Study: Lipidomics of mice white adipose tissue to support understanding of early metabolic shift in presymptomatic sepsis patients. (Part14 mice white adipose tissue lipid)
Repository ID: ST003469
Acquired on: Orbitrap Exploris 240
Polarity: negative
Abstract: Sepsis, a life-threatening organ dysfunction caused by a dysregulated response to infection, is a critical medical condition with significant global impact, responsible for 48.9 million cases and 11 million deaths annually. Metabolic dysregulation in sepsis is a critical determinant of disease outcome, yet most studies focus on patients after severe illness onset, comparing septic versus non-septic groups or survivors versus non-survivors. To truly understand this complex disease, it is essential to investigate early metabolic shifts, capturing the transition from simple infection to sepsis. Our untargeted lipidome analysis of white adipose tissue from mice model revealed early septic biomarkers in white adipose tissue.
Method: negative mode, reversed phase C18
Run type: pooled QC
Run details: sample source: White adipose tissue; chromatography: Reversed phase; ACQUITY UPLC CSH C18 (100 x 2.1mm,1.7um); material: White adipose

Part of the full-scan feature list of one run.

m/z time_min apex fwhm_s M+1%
457.226 3.17 1.8e6 3 30
381.174 3.17 1.8e6 3 31
297.153 3.17 1.7e6 4 27
791.582 3.17 1.6e6 4 39
843.490 3.17 1.2e6 3 45
625.166 3.17 1.1e6 4 51
265.148 3.17 1.1e6 4 11
841.489 3.17 1.0e6 4 83
277.184 3.17 8.9e5 4 -
840.490 3.17 7.8e5 4 -
242.943 3.17 7.5e5 17 -
291.200 3.17 7.0e5 4 -
293.179 3.17 7.0e5 5 -
249.978 3.17 6.7e5 7 -
837.489 3.17 6.2e5 3 -
235.926 3.17 6.1e5 7 -
288.936 3.17 5.9e5 7 -
839.488 3.17 5.4e5 3 -
632.181 3.17 5.2e5 5 -
305.215 3.17 4.9e5 4 -
790.586 3.17 4.9e5 3 -
472.176 3.17 4.8e5 4 -
403.306 3.17 4.7e5 4 -
309.174 3.17 4.6e5 4 -
523.252 3.17 4.0e5 4 -
1470.181 3.17 3.8e5 4 100
231.932 3.17 3.6e5 3 -
780.520 3.17 3.6e5 3 -
473.270 3.18 2.4e6 7 27
502.223 3.18 1.7e6 5 28
417.071 3.18 6.4e5 3 -
301.023 3.18 4.9e5 5 -
440.888 3.18 4.4e5 15 -
445.275 3.18 4.3e5 5 28
353.200 3.18 3.7e5 5 -
709.520 3.18 3.6e5 5 -
738.473 3.18 3.3e5 4 -
371.066 3.19 3.4e6 7 28
299.026 3.19 3.2e6 6 -
447.063 3.19 9.4e5 12 -
581.048 3.19 8.4e5 6 54
570.211 3.19 6.5e5 6 30
300.026 3.19 6.4e5 5 -
225.008 3.19 5.3e5 11 -
609.151 3.19 4.1e5 5 -
295.032 3.19 3.8e5 5 -
519.104 3.20 1.4e6 4 48
492.195 3.20 1.4e6 6 23
669.120 3.20 1.1e6 5 -
442.090 3.20 9.2e5 3 19
777.071 3.20 8.7e5 3 57
881.082 3.20 7.8e5 3 62
707.076 3.20 4.7e5 7 63
448.064 3.20 4.6e5 10 -
489.111 3.20 4.6e5 4 28
653.090 3.20 3.4e5 7 -
859.457 3.20 3.3e5 3 63
816.022 3.20 3.3e5 5 67
452.118 3.20 3.3e5 3 -
518.142 3.21 1.6e6 3 31
357.013 3.21 7.6e5 7 -
631.078 3.21 7.4e5 3 55
486.159 3.21 5.1e5 4 -
480.170 3.21 3.8e5 3 -
785.091 3.22 8.1e5 3 -
786.091 3.22 7.1e5 3 -
522.135 3.22 6.4e5 3 -
757.075 3.22 4.5e5 3 -
586.137 3.23 5.0e5 8 -
710.049 3.24 3.5e6 4 59
678.125 3.24 4.4e5 3 -
593.122 3.26 3.5e6 4 44
735.997 3.26 3.0e6 3 70
1200.191 3.26 1.9e6 4 95
1278.186 3.26 1.7e6 3 -
747.028 3.26 6.9e5 3 -
576.106 3.26 5.3e5 6 -
491.090 3.27 3.4e6 4 35
203.087 3.27 2.9e6 5 -
462.117 3.27 1.7e6 5 -
589.070 3.27 1.4e6 4 50
598.130 3.27 1.4e6 6 62
201.071 3.27 7.2e5 5 -
1124.188 3.28 3.3e6 4 93
461.116 3.28 3.2e6 23 -
507.121 3.28 2.2e6 23 35
203.074 3.28 1.3e6 4 -
463.113 3.28 8.6e5 23 42
625.030 3.28 7.6e5 5 -
693.034 3.28 6.3e5 5 -
419.051 3.28 6.0e5 5 -
227.493 3.28 5.0e5 5 -
663.995 3.29 3.0e6 5 33
668.033 3.29 1.2e6 5 52
607.137 3.29 1.1e6 5 63
1198.207 3.29 8.3e5 5 87
829.133 3.29 6.3e5 5 -
720.010 3.29 6.1e5 3 -
722.007 3.29 5.3e5 5 -
625.165 3.29 4.8e5 4 -
595.100 3.30 3.6e6 4 52
224.027 3.30 1.3e6 5 -
848.058 3.30 1.2e6 3 71
730.040 3.30 5.4e5 6 -
623.109 3.30 5.2e5 5 -
297.047 3.31 3.6e6 6 -
745.117 3.31 3.5e6 5 63
655.067 3.31 1.6e6 5 63
649.130 3.31 1.3e6 4 -
645.131 3.31 9.4e5 4 52
299.043 3.31 4.9e5 5 -
225.008 3.31 4.0e5 3 -
749.044 3.31 3.6e5 5 -
744.047 3.32 3.0e6 6 59
734.018 3.32 2.1e6 6 58
880.012 3.32 4.1e5 3 -
206.973 3.33 1.2e6 10 -
756.075 3.33 6.6e5 5 -
945.981 3.33 5.8e5 5 69
966.037 3.33 4.9e5 3 -
803.105 3.34 2.1e6 4 69
935.108 3.34 1.4e6 5 79
956.009 3.34 9.2e5 5 78
947.979 3.34 6.5e5 5 63
859.090 3.34 6.2e5 5 69
777.071 3.34 5.8e5 4 64
938.093 3.34 5.6e5 4 -
857.093 3.34 5.6e5 4 -
858.090 3.34 5.4e5 6 -
967.039 3.34 5.0e5 3 79
939.084 3.34 4.9e5 5 65
669.119 3.34 4.0e5 5 -
706.004 3.34 3.3e5 4 57
757.076 3.35 5.8e5 4 59
523.061 3.35 5.3e5 3 -
697.108 3.35 4.7e5 5 56
884.114 3.35 4.2e5 3 73
867.121 3.35 4.2e5 4 67
841.969 3.35 3.3e5 3 75
581.049 3.35 3.2e5 5 46
787.069 3.36 2.2e6 3 60
707.076 3.36 2.1e6 4 59
795.963 3.36 2.1e6 4 64
805.992 3.36 2.0e6 4 65
734.096 3.36 1.0e6 3 56
799.960 3.36 1.0e6 4 49
816.021 3.36 8.4e5 4 57
833.072 3.36 7.3e5 3 52
1396.117 3.36 5.9e5 3 130
1326.195 3.36 5.9e5 3 113
730.084 3.36 4.7e5 4 -
1434.094 3.36 4.5e5 3 72
843.967 3.36 4.2e5 4 53
833.939 3.36 4.1e5 4 57
1325.196 3.36 4.0e5 3 -
1309.182 3.36 3.3e5 3 81
1336.156 3.39 4.3e5 4 126
805.177 3.41 5.3e5 3 68
621.111 3.42 2.2e6 3 45
630.007 3.42 8.3e5 3 52
640.036 3.43 1.3e6 3 46
758.053 3.44 3.0e6 7 -
754.077 3.44 2.4e6 3 58
645.130 3.44 8.0e5 4 66
770.108 3.44 4.1e5 7 -
769.031 3.44 3.9e5 8 -
1312.171 3.44 3.9e5 5 107
373.045 3.45 1.7e6 4 38
751.022 3.45 1.0e6 7 33
298.047 3.45 8.5e5 3 -
759.004 3.45 7.6e5 6 72
299.044 3.45 5.1e5 3 -
201.071 3.45 5.0e5 5 -
447.063 3.45 4.0e5 4 -
639.127 3.46 3.0e6 4 63
203.087 3.46 2.5e6 4 -
1205.260 3.46 2.3e6 4 97
449.042 3.46 1.6e6 4 -
1274.197 3.46 1.4e6 4 111
807.153 3.46 1.2e6 3 71
539.092 3.46 8.2e5 4 52
450.044 3.46 8.0e5 4 -
1189.246 3.46 7.5e5 3 -
683.135 3.46 5.3e5 5 -
519.103 3.46 4.5e5 3 -
1188.252 3.46 4.2e5 3 -
581.048 3.46 3.5e5 5 -
225.008 3.46 3.5e5 4 -
743.139 3.47 3.5e6 3 69
1223.271 3.47 3.5e6 3 112
589.070 3.47 3.4e6 4 42
1115.211 3.47 3.0e6 3 89
641.103 3.47 2.1e6 4 60
761.149 3.47 8.3e5 3 -
203.074 3.47 7.7e5 5 -
1026.162 3.47 7.0e5 3 -
1248.229 3.47 7.0e5 3 102
662.135 3.47 7.0e5 4 -
762.150 3.47 6.6e5 3 -
451.041 3.47 5.8e5 3 -
491.090 3.47 5.6e5 5 52
651.040 3.47 5.4e5 3 -
763.148 3.47 5.3e5 3 -
560.372 3.47 5.0e5 5 -
495.049 3.47 5.0e5 5 -
1261.151 3.47 4.7e5 3 97
1247.229 3.47 4.6e5 5 -
796.008 3.47 4.4e5 7 -
711.061 3.47 4.3e5 3 -
1232.260 3.47 4.3e5 6 -
814.014 3.47 3.9e5 5 -
227.494 3.47 3.9e5 5 -
795.088 3.47 3.8e5 5 -
806.038 3.47 3.3e5 8 -
595.099 3.48 2.2e6 5 58
701.027 3.48 8.0e5 5 67
670.118 3.48 5.8e5 8 -
694.055 3.48 5.2e5 4 -
696.150 3.48 4.7e5 5 -
798.006 3.48 4.5e5 5 -
771.110 3.48 4.2e5 6 -
699.106 3.48 4.0e5 12 -
772.112 3.48 3.8e5 5 -
700.108 3.48 3.5e5 5 -
759.054 3.49 1.5e6 7 41
744.035 3.49 7.1e5 3 -
1336.152 3.52 1.1e6 4 116
579.069 3.52 7.1e5 3 48
669.120 3.52 6.8e5 3 -
805.175 3.52 4.8e5 3 62
804.013 3.52 4.4e5 3 -
1283.240 3.53 1.0e6 3 104
795.963 3.54 2.6e6 5 58
770.016 3.54 2.0e6 3 63
731.064 3.54 1.9e6 5 -
1344.207 3.54 1.9e6 3 112
734.097 3.54 1.9e6 3 59
732.065 3.54 1.5e6 5 74
1343.207 3.54 1.4e6 3 -
1396.117 3.54 1.2e6 3 117
713.068 3.54 6.8e5 4 -
721.101 3.54 5.0e5 4 19
805.993 3.55 5.4e5 5 82
910.003 3.56 7.0e5 5 76
920.032 3.56 5.0e5 5 68
859.089 3.56 3.7e5 7 62
489.111 3.57 2.0e6 3 43
714.056 3.57 8.4e5 4 56
891.079 3.57 5.6e5 5 72
695.129 3.57 5.6e5 4 43
803.105 3.57 5.5e5 6 73
706.025 3.57 3.6e5 4 44
858.089 3.57 3.4e5 9 -
700.002 3.58 2.9e6 3 51
689.974 3.58 2.3e6 4 52
710.032 3.58 1.2e6 5 56
821.115 3.58 9.5e5 6 75
653.081 3.58 4.8e5 3 -
724.083 3.58 4.2e5 4 61
681.942 3.58 4.1e5 5 53
679.945 3.58 3.6e5 5 44
744.047 3.59 1.6e6 9 -
734.019 3.59 9.2e5 11 -
736.017 3.59 9.1e5 7 61
693.969 3.59 8.7e5 4 37
727.123 3.59 8.2e5 8 -
935.107 3.59 5.3e5 6 81
747.039 3.59 5.2e5 5 -
755.077 3.59 4.5e5 6 -
703.992 3.59 3.7e5 4 42
773.106 3.60 5.7e5 4 60
782.002 3.60 4.4e5 4 60
819.137 3.60 3.9e5 4 68
792.031 3.60 3.4e5 4 57
956.023 3.60 3.4e5 5 -
621.111 3.62 3.1e6 4 47
640.036 3.62 2.4e6 4 47
650.065 3.62 8.8e5 3 49
634.002 3.62 5.4e5 7 36
219.845 3.62 4.3e5 10 -
654.085 3.62 3.5e5 7 -
630.007 3.64 1.8e6 6 45
206.973 3.64 1.5e6 13 -
235.926 3.64 4.4e5 25 -
210.950 3.65 3.9e5 11 -
848.058 3.65 3.7e5 12 71
804.013 3.66 1.1e6 5 64
795.983 3.66 5.9e5 5 51
793.985 3.66 5.3e5 5 65
815.042 3.66 3.6e5 5 -
207.837 3.68 3.4e5 10 -
747.045 3.69 4.2e5 4 -
579.070 3.72 1.6e6 5 -
864.072 3.72 5.6e5 3 -
863.071 3.72 4.7e5 3 -
611.132 3.73 1.2e6 8 -
373.045 3.73 1.2e6 8 -
821.117 3.73 1.0e6 5 -
763.156 3.73 8.5e5 6 -
612.132 3.73 8.0e5 7 -
731.066 3.74 3.2e6 5 60
431.104 3.74 1.4e6 4 -
822.116 3.74 1.1e6 5 -
764.156 3.74 1.0e6 6 69
823.114 3.74 9.2e5 3 -
826.062 3.74 7.8e5 6 -
371.065 3.74 7.3e5 6 -
856.054 3.74 6.7e5 3 -
773.185 3.74 6.1e5 5 -
227.492 3.74 4.5e5 5 -
299.043 3.76 3.1e6 5 -
507.121 3.76 2.9e6 5 49
754.178 3.76 2.5e6 5 -
433.102 3.76 2.3e6 4 -
709.170 3.76 2.0e6 4 72
317.072 3.76 1.9e6 5 -
201.071 3.76 1.4e6 5 -
846.010 3.76 1.3e6 12 56
299.026 3.76 1.2e6 4 -
857.057 3.76 1.2e6 5 53
784.096 3.76 1.1e6 5 -
844.013 3.76 1.0e6 11 57
829.057 3.76 9.7e5 4 -
227.496 3.76 6.6e5 4 -
773.069 3.76 6.2e5 5 -
806.042 3.76 5.8e5 8 -
774.069 3.76 5.2e5 6 -
374.045 3.76 5.0e5 6 -
203.074 3.77 1.6e6 5 -
391.091 3.77 1.6e6 4 -
746.167 3.77 1.5e6 6 62
243.053 3.77 9.4e5 5 -
827.062 3.77 8.6e5 6 -
315.057 3.77 8.1e5 5 -
868.129 3.77 6.0e5 6 -
855.056 3.77 5.8e5 6 -
506.051 3.77 5.2e5 6 -
745.117 3.78 2.5e6 5 56
1425.261 3.78 2.2e6 8 77
655.068 3.78 1.2e6 6 56
783.096 3.78 1.0e6 8 -
812.100 3.78 7.4e5 6 -
868.049 3.78 6.9e5 16 -
1455.243 3.78 4.6e5 6 -
832.047 3.78 4.6e5 7 -
445.084 3.79 2.8e6 6 42
311.169 3.79 7.2e5 7 -
609.153 3.79 5.3e5 3 -
565.109 3.80 1.4e6 5 46
825.062 3.80 3.9e5 4 -
655.159 3.82 1.6e6 7 -
717.125 3.82 1.5e6 3 52
803.141 3.82 1.3e6 16 -
645.130 3.82 1.1e6 4 57
443.247 3.82 4.6e5 5 -
493.070 3.82 3.9e5 3 -
657.160 3.83 7.2e5 7 40
870.047 3.83 5.1e5 12 49
816.072 3.83 3.4e5 5 69
754.076 3.84 1.3e6 3 66
1346.243 3.84 6.4e5 4 94
748.046 3.84 3.9e5 3 -
869.051 3.86 3.6e5 12 -
731.066 3.87 1.1e6 5 66
831.045 3.87 3.8e5 13 -
505.051 3.89 1.6e6 5 46
685.151 3.89 1.2e6 5 66
667.141 3.89 1.1e6 4 66
641.107 3.89 1.1e6 5 60
822.116 3.89 5.9e5 5 74
711.147 3.89 3.6e5 4 51
721.126 3.90 2.7e6 3 62
748.146 3.90 1.6e6 4 71
821.116 3.90 6.9e5 6 -
772.044 3.90 3.3e5 4 -
795.983 3.91 5.1e5 5 61
935.107 3.91 3.5e5 7 86
804.013 3.92 7.1e5 5 56
814.033 3.92 6.8e5 14 -
793.985 3.92 4.6e5 5 62
721.149 3.94 1.1e6 4 49
705.097 3.95 7.7e5 8 55
1443.190 3.95 3.7e5 5 127
831.093 3.96 2.0e6 5 67
783.114 3.96 1.6e6 5 57
850.017 3.96 9.6e5 4 63
791.124 3.96 4.0e5 3 69
732.116 3.96 3.5e5 5 63
839.990 3.97 9.9e5 4 66
831.960 3.97 4.3e5 4 68
859.106 3.97 3.2e5 10 71
734.018 3.98 6.7e5 5 -
744.047 3.99 1.1e6 6 -
736.016 3.99 7.0e5 5 52
669.119 3.99 4.3e5 5 64
570.152 4.00 3.5e5 4 -
875.142 4.02 6.0e5 5 -
572.150 4.02 3.6e5 4 -
876.143 4.03 5.4e5 4 76
743.138 4.04 1.9e6 4 -
